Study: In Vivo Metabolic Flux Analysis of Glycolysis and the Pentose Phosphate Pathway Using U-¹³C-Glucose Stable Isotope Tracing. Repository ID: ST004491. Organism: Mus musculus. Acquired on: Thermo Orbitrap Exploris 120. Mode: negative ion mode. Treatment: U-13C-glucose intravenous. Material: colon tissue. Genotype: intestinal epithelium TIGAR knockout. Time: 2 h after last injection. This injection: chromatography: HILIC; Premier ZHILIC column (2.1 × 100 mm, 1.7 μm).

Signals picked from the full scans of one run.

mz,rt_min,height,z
140.0119,4.77,2.9e5,-
193.0353,4.77,2.9e5,-
494.9364,4.77,2.8e5,-
523.2258,4.77,2.8e5,-
324.9463,4.77,2.7e5,-
178.0438,4.77,2.6e5,-
417.5712,4.77,2.5e5,-
162.0490,4.77,2.5e6,1
242.9602,4.77,6.1e5,-
118.9269,4.77,6.0e5,-
99.9258,4.77,4.3e5,-
105.0193,4.77,3.8e5,-
133.0143,4.77,3.7e5,-
256.2363,4.77,3.6e5,-
134.0472,4.77,3.3e5,-
293.1752,4.77,3.1e5,-
280.9855,4.77,2.7e5,-
152.0467,4.77,2.6e5,-
377.9851,4.77,2.6e5,-
226.1197,4.77,2.4e5,-
411.9356,4.78,3.8e5,-
203.0231,4.78,7.7e5,-
274.1772,4.78,6.6e5,-
241.0120,4.78,3.3e5,-
261.0286,4.79,5.5e5,-
112.0517,4.79,1.4e6,-
116.0717,4.79,5.1e5,-
134.8946,4.80,6.0e5,-
129.0194,4.81,1.7e6,-
161.0456,4.82,1.1e6,-
87.0087,4.82,1.5e6,-
159.9392,4.83,3.1e5,-
192.9114,4.83,3.1e5,-
118.9269,4.84,3.5e5,-
228.9446,4.84,4.9e5,-
168.9894,4.84,3.9e5,-
134.0472,4.85,2.7e5,-
161.0455,4.86,7.1e5,-
88.0404,4.86,2.5e5,-
159.9392,4.87,3.1e5,-
168.9894,4.87,4.6e5,-
147.0299,4.88,1.9e6,-
129.0194,4.88,1.3e6,-
161.0455,4.88,8.2e5,-
99.0088,4.88,5.0e5,-
87.0087,4.88,1.3e6,-
215.0328,4.88,6.9e5,-
295.9948,4.88,6.1e5,1
260.9708,4.88,5.0e5,1
111.0088,4.88,4.4e5,-
279.9809,4.88,3.4e5,1
195.0510,4.88,3.1e5,-
114.9493,4.88,3.4e5,-
168.9893,4.92,4.3e5,-
203.0231,4.93,5.7e5,-
147.0299,4.93,8.1e5,-
129.0194,4.93,5.6e5,-
99.9258,4.94,3.3e5,-
176.8953,4.94,3.2e5,-
131.0826,4.94,4.4e5,1
134.0472,4.94,3.0e5,-
147.0299,4.95,7.5e5,-
304.9791,4.95,2.6e5,1
298.0239,4.95,7.4e5,1
129.0194,4.95,6.0e5,-
628.9975,4.95,3.6e5,1
195.0510,4.95,3.4e5,-
217.8539,4.96,8.9e5,1
594.0621,4.96,4.8e5,1
246.9918,4.96,4.2e5,1
159.9392,4.96,2.7e5,-
627.9998,4.96,2.4e5,-
214.8593,4.97,4.1e5,-
176.8953,4.97,3.5e5,-
134.0472,4.97,3.4e5,1
378.0976,4.97,4.4e5,1
118.9269,4.98,3.0e5,-
141.0170,5.00,1.8e6,-
136.8919,5.00,5.0e5,-
191.9838,5.00,9.5e5,1
118.9269,5.00,3.2e5,-
211.9292,5.01,2.7e5,-
192.9114,5.02,4.6e5,-
236.9529,5.02,4.0e5,-
195.9058,5.03,1.4e6,1
410.5635,5.03,4.1e5,2
176.8953,5.03,4.0e5,-
272.8832,5.03,3.7e5,-
118.9269,5.03,3.6e5,-
129.0194,5.03,8.9e5,1
238.8701,5.03,4.6e5,-
134.8947,5.04,2.0e6,-
298.0238,5.04,1.3e6,1
140.0118,5.04,9.7e5,-
99.0088,5.04,2.9e5,-
147.0299,5.04,1.2e6,-
89.0244,5.04,1.1e6,-
608.1503,5.04,5.2e5,1
191.0197,5.04,4.7e5,-
243.0275,5.04,2.8e5,-
195.0510,5.05,1.3e6,1
523.9954,5.05,7.8e5,-
168.9894,5.05,5.1e5,-
523.0026,5.05,3.3e5,-
114.0561,5.05,2.8e5,1
185.0568,5.05,2.8e5,1
269.9683,5.05,2.8e5,-
329.9895,5.05,7.8e5,1
556.1648,5.05,5.6e5,1
111.0088,5.05,3.2e5,-
140.0118,5.06,2.3e6,-
451.0864,5.06,1.9e6,1
700.0800,5.06,1.5e6,-
486.0218,5.06,1.5e6,-
152.9959,5.06,1.4e6,1
112.0517,5.06,1.2e6,-
89.0244,5.06,1.2e6,-
277.9527,5.06,7.9e5,1
467.0603,5.06,6.9e5,1
77.8980,5.06,4.9e5,-
859.2162,5.06,3.4e5,1
938.1165,5.06,3.2e5,1
508.0036,5.06,2.9e5,1
314.9735,5.06,1.7e6,1
311.9794,5.06,1.2e6,1
202.0788,5.06,1.2e6,1
429.1044,5.06,8.9e5,1
78.9590,5.06,8.7e5,-
485.0242,5.06,7.3e5,-
315.9722,5.06,5.5e5,-
296.0392,5.06,5.1e5,-
171.0064,5.06,4.1e5,-
133.0143,5.06,2.9e5,1
666.1449,5.06,2.8e5,-
330.9873,5.07,1.4e6,1
203.0866,5.07,6.7e5,-
201.0710,5.07,4.0e5,-
134.0472,5.07,3.3e5,-
131.0350,5.07,3.9e5,1
129.0194,5.07,8.8e5,-
101.0244,5.07,4.4e5,-
296.0516,5.07,4.3e5,-
306.9429,5.07,3.8e5,-
289.1235,5.07,3.3e5,-
134.8948,5.08,2.1e6,-
147.0299,5.08,1.2e6,-
117.9287,5.08,1.2e6,-
179.0561,5.08,1.1e6,-
288.1201,5.08,9.6e5,-
230.9969,5.08,8.1e5,1
136.8917,5.08,7.1e5,-
324.0937,5.08,2.0e6,1
87.0087,5.08,6.5e5,-
116.0353,5.08,2.7e5,-
234.8722,5.09,3.8e5,-
114.9493,5.09,3.4e5,-
195.9058,5.09,1.5e6,1
117.9287,5.09,1.5e6,-
141.0169,5.09,1.2e6,-
240.8708,5.09,6.1e5,-
192.9114,5.09,5.2e5,-
238.8701,5.09,4.8e5,-
176.8953,5.09,4.7e5,-
272.8832,5.09,4.2e5,-
236.9769,5.10,5.4e5,-
237.8712,5.10,4.2e5,-
304.9791,5.10,3.0e5,-
141.0170,5.11,1.3e6,-
236.9528,5.11,3.9e5,-
191.9838,5.11,9.1e5,-
141.0169,5.11,1.5e6,-
411.9355,5.12,3.0e5,-
218.9583,5.12,3.3e5,-
238.9688,5.14,3.7e5,-
211.9292,5.14,2.6e5,-
190.9860,5.15,3.7e5,-
370.9227,5.15,3.1e5,-
118.9269,5.15,3.7e5,-
294.8311,5.16,2.7e5,-
89.0244,5.16,1.1e6,-
117.9287,5.17,1.3e6,-
176.8953,5.17,3.6e5,-
721.0351,5.18,2.7e5,1
147.0299,5.19,7.2e5,-
686.0995,5.19,2.9e5,-
334.0715,5.19,2.8e5,-
669.1342,5.19,2.5e5,1
89.0244,5.20,1.3e6,-
112.0517,5.20,1.2e6,-
129.0193,5.20,8.9e5,-
143.0461,5.20,5.7e5,-
344.0323,5.20,4.1e5,-
73.7912,5.20,3.0e5,-
670.0782,5.20,1.6e6,1
307.9803,5.20,1.3e6,1
363.9916,5.20,1.3e6,1
328.0585,5.20,1.0e6,1
158.9391,5.21,2.1e6,-
254.0783,5.21,1.9e6,1
669.0801,5.21,1.3e6,-
307.0747,5.21,1.1e6,-
323.9964,5.21,7.4e5,-
232.9536,5.21,5.9e5,-
179.0462,5.21,3.9e5,-
651.1165,5.21,3.0e5,1
307.9981,5.21,2.8e5,-
76.5195,5.21,2.5e5,-
191.0196,5.21,2.4e6,-
404.0074,5.21,9.0e5,1
128.0353,5.21,7.6e5,-
195.0510,5.21,7.5e5,1
160.0074,5.21,7.3e5,-
635.1426,5.21,7.3e5,1
613.1603,5.21,4.5e5,1
270.0823,5.21,3.3e5,-
203.0822,5.21,3.2e5,-
87.0087,5.21,1.7e6,1
129.0194,5.21,1.1e6,-
366.9973,5.21,1.0e6,1
286.9865,5.21,8.7e5,-
326.9905,5.21,8.4e5,-
177.0339,5.21,6.3e5,-
710.0574,5.21,5.3e5,-
210.0884,5.21,3.9e5,-
574.1561,5.21,3.4e5,1
304.9970,5.21,3.0e5,-
658.1563,5.21,2.9e5,1
290.0341,5.21,2.4e5,-
234.9491,5.21,2.4e5,-
112.0517,5.22,1.3e6,-
201.0710,5.22,6.0e5,-
327.9869,5.22,4.9e5,1
409.0116,5.22,4.9e5,1
72.5715,5.22,4.4e5,-
310.0792,5.22,3.5e5,-
87.0088,5.22,1.8e6,1
111.0088,5.22,1.3e6,-
99.0087,5.22,3.4e5,-
614.1352,5.23,1.0e6,1
349.0658,5.23,8.3e5,-
347.0528,5.23,6.7e5,-
675.1219,5.23,4.9e5,1
538.0827,5.23,3.5e5,-
413.0806,5.23,2.8e5,1
351.0725,5.23,8.3e5,1
443.9866,5.23,7.7e5,1
350.0692,5.23,5.4e5,-
665.1393,5.23,4.3e5,1
418.0018,5.24,1.7e6,1
217.8539,5.24,1.3e6,1
161.0455,5.24,9.9e5,-
523.9583,5.24,4.0e5,1
709.0593,5.24,3.5e5,-
449.9944,5.24,2.7e5,-
450.9978,5.24,2.6e5,1
462.9943,5.24,9.0e5,-
461.9966,5.24,5.9e5,-
428.0588,5.24,4.4e5,-
99.0451,5.24,2.4e5,-
168.9893,5.25,5.2e5,-
272.8832,5.25,5.0e5,-
176.8953,5.25,4.5e5,-
335.0650,5.25,3.6e5,-
218.8519,5.25,2.7e5,-
191.9838,5.25,8.2e5,-
199.8510,5.25,2.7e5,-
134.0472,5.26,6.7e5,-
245.9711,5.26,5.0e5,-
89.0244,5.26,1.2e6,-
1009.1647,5.27,3.1e5,1
73.5672,5.27,2.8e5,-
134.8947,5.27,1.0e6,-
808.1186,5.27,7.9e5,1
197.8949,5.27,4.6e5,-
71.0138,5.27,3.9e5,-
969.1854,5.27,2.6e5,1
719.0193,5.28,6.2e5,1
194.9005,5.28,4.6e5,-
993.6561,5.28,3.3e5,2
596.9712,5.28,3.0e5,1
684.0841,5.28,2.6e5,1
425.0807,5.28,4.4e5,1
544.0674,5.29,6.1e5,-
73.5673,5.29,4.6e5,-
183.9703,5.29,4.3e5,-
666.1151,5.29,4.0e5,-
545.0706,5.29,8.3e5,1
129.0193,5.29,7.9e5,-
100.9336,5.29,7.9e5,-
71.0138,5.29,6.5e5,-
165.9598,5.30,4.8e5,-
667.1187,5.30,4.5e5,1
227.9240,5.30,2.8e5,-
149.0556,5.30,6.1e5,-
114.9493,5.30,4.7e5,-
796.0765,5.30,3.9e5,1
253.0501,5.30,3.6e5,-
310.8359,5.30,3.4e5,-
943.0042,5.30,3.3e5,-
652.0466,5.30,2.4e5,-
179.8844,5.30,1.9e6,1
180.8999,5.30,1.9e6,-
270.8773,5.30,6.8e5,-
866.0737,5.30,6.6e5,1
865.0744,5.30,6.4e5,-
180.8827,5.30,5.5e5,-
273.1204,5.30,4.7e5,-
282.0383,5.30,3.3e5,-
286.8934,5.30,2.7e5,-
181.9001,5.30,2.5e5,-
211.9107,5.31,2.4e6,1
198.8932,5.31,1.9e6,-
129.0194,5.31,1.4e6,-
147.0299,5.31,1.3e6,-
208.9161,5.31,9.8e5,-
176.8899,5.31,9.3e5,-
133.0143,5.31,9.3e5,-
304.0787,5.31,9.0e5,-
218.0670,5.31,7.6e5,-
173.0092,5.31,4.9e5,-
264.9340,5.31,1.6e6,-
282.9445,5.31,9.8e5,-
188.9626,5.31,8.2e5,-
315.0810,5.31,7.5e5,-
809.1548,5.31,7.2e5,1
446.1416,5.31,3.1e5,-
350.0165,5.32,2.3e6,1
227.9606,5.32,2.1e6,1
195.0510,5.32,1.2e6,-
261.9866,5.32,1.2e6,1
262.9846,5.32,1.2e6,-
102.9492,5.32,1.0e6,-
225.0616,5.32,8.3e5,-
215.9605,5.32,6.1e5,-
98.9391,5.32,5.6e5,-
281.9839,5.32,5.5e5,-
244.9740,5.32,5.3e5,-
314.9561,5.32,5.1e5,-
246.9712,5.32,4.8e5,-
98.0247,5.32,4.7e5,-
298.0238,5.32,4.5e5,-
219.0704,5.32,3.6e5,-
316.0844,5.32,3.5e5,-
228.9607,5.32,2.6e5,-
553.9881,5.32,2.5e5,-
209.9500,5.32,2.4e5,-
130.0420,5.32,2.6e6,-
349.0187,5.32,2.5e6,1
184.9709,5.32,1.7e6,1
115.9207,5.32,1.6e6,-
89.0244,5.32,1.4e6,-
139.9810,5.32,1.2e6,-
99.9257,5.32,1.2e6,-
243.9763,5.32,1.1e6,1
104.0628,5.32,1.1e6,-
363.0377,5.32,9.2e5,-
181.9763,5.32,8.4e5,-
265.1480,5.32,8.1e5,-
166.9603,5.32,6.9e5,-
193.0263,5.32,6.9e5,-
290.0340,5.32,6.7e5,-
84.9387,5.32,6.2e5,-
147.0431,5.32,6.2e5,-
85.0295,5.32,6.1e5,-
382.8699,5.32,5.7e5,-
112.0121,5.32,5.4e5,-
620.1011,5.32,4.5e5,-
168.0278,5.32,4.5e5,-
105.0661,5.32,4.5e5,-
165.0404,5.32,4.5e5,-
99.0088,5.32,4.2e5,-
287.9943,5.32,4.1e5,-
225.9813,5.32,3.1e5,-
121.9704,5.32,3.1e5,-
362.0412,5.32,2.9e5,-
96.9695,5.32,2.6e5,-
580.1218,5.33,1.3e6,1
314.0189,5.33,1.2e6,-
426.9868,5.33,9.8e5,-
201.9813,5.33,8.6e5,-
476.0109,5.33,7.1e5,-
407.0126,5.33,3.8e5,-
193.9073,5.33,3.7e5,-
86.9543,5.33,3.7e5,-
578.1244,5.33,3.4e5,-
135.0299,5.33,3.3e5,-
606.7447,5.33,3.1e5,-
272.7343,5.33,3.0e5,-
194.0297,5.33,2.9e5,-
477.0085,5.33,1.8e6,1
133.0334,5.33,1.5e6,-
241.0119,5.33,1.0e6,-
279.0585,5.33,8.2e5,-
442.0732,5.33,7.4e5,-
541.1176,5.33,6.3e5,-
750.0563,5.33,4.2e5,-
623.0640,5.33,3.5e5,-
293.1790,5.33,3.0e5,-
273.3438,5.33,3.0e5,-
203.0866,5.34,2.5e6,-
